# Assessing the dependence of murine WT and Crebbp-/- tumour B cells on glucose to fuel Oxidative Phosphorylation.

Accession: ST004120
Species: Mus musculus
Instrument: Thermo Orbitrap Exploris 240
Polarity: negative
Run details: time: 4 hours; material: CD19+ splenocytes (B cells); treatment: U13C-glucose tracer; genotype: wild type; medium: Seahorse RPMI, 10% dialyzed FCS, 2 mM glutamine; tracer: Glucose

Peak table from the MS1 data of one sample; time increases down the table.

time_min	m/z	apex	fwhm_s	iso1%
16.42	294.912	6.0e4	185	-
16.45	91.022	5.1e5	13	-
16.45	194.952	1.2e5	187	-
16.45	307.995	3.2e4	132	-
16.50	94.993	4.3e5	35	-
16.50	172.958	3.8e5	43	-
16.55	222.915	1.7e5	203	-
16.57	96.970	3.9e5	109	-
16.57	165.019	4.3e4	158	-
16.57	192.920	4.3e4	178	-
16.57	134.986	3.7e4	196	-
16.60	165.058	7.3e4	19	-
16.63	162.960	1.8e5	33	-
16.63	103.999	4.1e4	211	-
16.66	74.025	1.2e5	49	-
16.68	195.906	2.4e5	4	-
16.68	272.883	9.2e4	7	-
16.68	192.911	6.3e4	4	-
16.71	91.022	4.9e5	18	-
16.76	165.058	6.4e4	8	-
16.80	196.936	5.8e4	204	-
16.81	73.030	3.9e5	18	-
16.91	169.098	4.2e5	77	-
16.94	73.030	3.9e5	15	-
16.94	254.919	1.4e5	189	-
16.96	91.022	5.2e5	60	-
16.96	140.966	3.8e4	200	-
16.98	117.929	6.3e4	4	-
17.04	354.878	5.7e4	198	-
17.11	191.020	6.0e4	183	-
17.14	94.993	4.2e5	23	-
17.14	74.025	1.1e5	19	-
17.16	169.098	4.4e5	16	-
17.19	117.929	1.6e5	4	-
17.19	195.906	1.0e5	4	-
17.19	114.934	7.1e4	5	-
17.19	165.058	7.0e4	31	-
17.19	272.883	4.6e4	5	-
17.19	192.911	3.8e4	6	-
17.22	162.960	1.4e5	7	-
17.39	74.025	1.2e5	13	-
17.40	162.960	1.2e5	6	-
17.42	343.063	3.1e4	127	-
17.52	74.025	1.2e5	29	-
17.63	195.906	8.8e4	4	-
17.63	117.929	8.2e4	4	-
17.63	123.946	7.4e4	8	-
17.63	272.883	3.7e4	9	-
17.65	447.996	3.2e4	179	-
17.68	90.971	3.6e5	129	-
17.73	154.960	5.6e4	181	-
17.76	117.929	1.0e5	6	-
17.85	162.960	1.1e5	9	-
17.85	165.058	6.3e4	30	-
17.88	169.098	5.1e5	42	-
17.94	94.993	4.1e5	4	-
17.96	73.030	3.7e5	5	-
17.98	91.022	5.2e5	10	-
17.99	162.960	1.1e5	11	-
18.01	169.098	5.4e5	10	-
18.04	94.993	4.2e5	6	-
18.04	90.971	3.6e5	10	-
18.04	156.943	1.5e5	201	-
18.04	74.994	7.9e4	199	-
18.08	74.025	1.2e5	13	-
18.09	162.960	1.0e5	8	-
18.11	172.970	1.4e5	187	-
18.14	169.098	5.3e5	6	-
18.14	74.025	1.1e5	4	-
18.16	147.030	3.1e4	28	-
18.18	168.961	4.3e4	160	-
18.21	91.022	5.2e5	32	-
18.22	117.929	8.3e4	5	-
18.22	123.946	6.1e4	10	-
18.22	114.934	3.4e4	7	-
18.22	106.041	3.1e4	4	-
18.24	96.970	3.5e5	32	-
18.27	250.948	2.0e5	190	-
18.32	74.025	1.1e5	14	-
18.32	288.070	3.1e4	173	-
18.39	165.058	6.7e4	24	-
18.46	73.030	3.8e5	32	-
18.47	74.025	1.0e5	6	-
18.49	164.939	3.2e4	112	-
18.52	94.993	4.2e5	32	-
18.56	169.098	5.4e5	26	-
18.58	162.960	8.7e4	12	-
18.59	74.025	1.2e5	11	-
18.64	194.906	5.5e5	4	-
18.64	116.929	5.0e5	4	-
18.64	96.970	3.3e5	11	-
18.64	195.906	8.7e4	4	-
18.64	83.025	7.4e4	51	-
18.64	123.946	6.0e4	3	-
18.64	117.929	5.6e4	4	-
18.64	581.262	3.3e4	181	-
18.73	328.925	1.5e5	197	-
18.74	165.058	6.4e4	23	-
18.76	169.098	5.8e5	6	-
18.78	94.993	4.0e5	24	-
18.81	74.025	1.2e5	13	-
18.81	105.038	3.9e4	232	-
18.93	256.891	3.4e4	172	-
18.94	169.098	6.3e5	11	-
18.94	162.960	8.9e4	16	-
18.99	90.971	3.7e5	30	-
18.99	580.258	1.3e5	210	-
18.99	74.025	1.2e5	7	-
19.01	114.952	3.4e4	123	-
19.03	268.071	4.3e4	144	-
19.03	188.954	3.0e4	176	-
19.04	240.022	5.7e4	154	-
19.06	305.994	7.9e4	155	-
19.07	162.960	1.4e5	9	-
19.07	74.025	1.2e5	8	-
19.09	266.038	4.7e4	110	-
19.09	96.960	3.6e4	198	-
19.15	140.025	3.6e5	9	-
19.15	162.960	1.6e5	5	-
19.17	411.958	4.7e4	28	-
19.17	294.904	4.6e4	24	-
19.19	371.966	4.3e4	134	-
19.20	235.121	3.1e5	19	-
19.20	165.021	2.3e5	21	9
19.20	155.044	6.9e4	23	-
19.20	141.029	5.6e4	21	-
19.20	190.016	5.4e4	22	-
19.22	166.016	9.8e4	22	-
19.22	292.192	8.6e4	15	-
19.22	361.260	8.2e4	16	-
19.22	165.058	7.4e4	16	-
19.22	169.060	5.0e4	22	-
19.22	281.151	5.0e4	19	-
19.22	141.021	4.2e4	16	-
19.22	332.896	4.1e4	193	-
19.22	222.158	3.4e4	20	-
19.22	334.896	3.1e4	25	-
19.23	117.929	1.1e5	4	-
19.23	244.906	4.2e4	26	-
19.25	162.960	1.7e5	13	-
19.25	473.283	1.1e5	19	41
19.25	111.000	5.5e4	13	-
19.25	90.010	4.9e4	18	-
19.26	200.119	6.2e5	64	-
19.26	154.947	2.3e5	31	-
19.26	221.155	2.0e5	20	-
19.26	272.019	1.6e5	39	-
19.26	189.132	1.6e5	15	-
19.26	173.957	1.3e5	28	-
19.26	290.029	1.3e5	48	-
19.26	377.983	9.6e4	25	-
19.26	226.181	7.0e4	18	-
19.26	395.090	5.0e4	22	-
19.26	236.125	4.3e4	20	-
19.26	327.985	3.8e4	22	-
19.26	533.388	3.6e4	14	-
19.26	414.845	3.5e4	17	-
19.26	206.155	3.4e4	17	-
19.28	205.160	4.3e5	20	15
19.28	312.011	2.3e5	32	-
19.28	444.199	1.1e5	32	25
19.28	314.886	7.4e4	200	-
19.28	336.327	5.0e4	17	-
19.28	286.014	4.6e4	26	-
19.28	355.187	3.7e4	15	-
19.28	421.227	3.5e4	58	-
19.30	308.057	6.7e4	197	-
19.30	417.975	4.1e4	21	-
19.30	392.863	3.6e4	23	-
19.30	167.053	3.5e4	5	-
19.30	155.947	3.5e4	30	-
19.30	461.062	3.4e4	20	-
19.30	160.077	3.0e4	22	-
19.31	174.955	9.3e4	29	-
19.31	194.940	5.5e4	32	-
19.33	406.902	9.8e4	168	-
19.33	250.145	3.1e4	23	-
19.34	527.133	3.5e4	27	-
19.36	232.925	1.6e5	28	-
19.36	183.082	3.5e4	16	-
19.36	233.924	3.4e4	25	-
19.37	195.906	3.4e5	4	-
19.37	272.883	3.4e5	4	-
19.37	192.911	1.2e5	4	-
19.37	118.918	4.7e4	40	-
19.37	204.913	4.7e4	32	-
19.42	165.058	8.9e4	7	-
19.47	165.058	8.8e4	5	-
19.49	106.041	3.6e5	5	-
19.49	109.041	1.3e5	17	-
19.49	83.025	1.3e5	5	-
19.49	235.954	7.5e4	33	-
19.49	107.036	7.3e4	4	-
19.49	132.057	4.3e4	5	-
19.49	110.036	4.0e4	5	-
19.49	313.931	3.9e4	33	-
19.49	136.052	3.5e4	14	-
19.49	123.056	3.4e4	18	-
19.49	92.025	3.4e4	9	-
19.49	398.873	3.2e4	37	-
